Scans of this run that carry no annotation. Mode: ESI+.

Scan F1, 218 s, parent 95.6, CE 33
{"peaks": [[94.9, 1.00], [95.8, 0.85]]}

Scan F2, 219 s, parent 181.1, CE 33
{"peaks": [[132.1, 0.04], [133.0, 0.61], [134.1, 1.00], [135.1, 0.26], [160.9, 0.03], [162.0, 0.04], [163.0, 0.04]]}

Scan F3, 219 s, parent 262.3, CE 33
{"peaks": [[200.2, 1.00], [201.2, 0.12], [244.4, 0.11], [245.3, 0.02]]}

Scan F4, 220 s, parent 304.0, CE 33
{"peaks": [[135.2, 0.02], [199.0, 0.23], [200.3, 0.05], [271.0, 0.03], [272.2, 0.03], [285.2, 0.06], [286.3, 0.24], [286.9, 1.00]]}

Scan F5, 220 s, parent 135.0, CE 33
{"peaks": [[89.0, 0.21], [106.9, 0.01], [117.0, 0.01], [134.9, 1.00]]}

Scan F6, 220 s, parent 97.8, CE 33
{"peaks": [[55.0, 0.02], [68.9, 0.03], [97.9, 1.00]]}

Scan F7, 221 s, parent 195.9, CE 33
{"peaks": [[134.1, 0.02], [163.1, 0.31], [163.9, 1.00], [177.0, 0.05], [178.0, 0.08], [179.0, 0.04], [181.8, 0.06]]}

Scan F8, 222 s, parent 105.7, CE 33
{"peaks": [[59.9, 0.01], [86.9, 0.02], [87.9, 0.07], [88.9, 0.02], [106.0, 1.00]]}

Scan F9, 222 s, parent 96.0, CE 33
{"peaks": [[95.0, 0.65], [95.9, 1.00]]}

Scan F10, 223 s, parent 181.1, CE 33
{"peaks": [[132.1, 0.04], [133.1, 0.62], [134.0, 1.00], [135.0, 0.23], [149.0, 0.03], [161.0, 0.02], [162.1, 0.06], [163.1, 0.13], [164.1, 0.02]]}

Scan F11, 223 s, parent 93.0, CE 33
{"peaks": [[60.8, 0.01], [73.8, 0.01], [81.0, 0.01], [93.0, 1.00]]}

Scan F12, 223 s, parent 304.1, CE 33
{"peaks": [[172.2, 0.06], [199.2, 0.16], [200.1, 1.00], [218.2, 0.19], [257.2, 0.02], [258.3, 0.02], [285.3, 0.05], [286.3, 0.20], [286.9, 0.77]]}

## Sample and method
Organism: Nicotiana tabacum
This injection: material: leaf; strain: White Burley; method: LC-MS positive ion mode, Thermo LTQ
Project: M-CMV infected Nicotiana tabacum
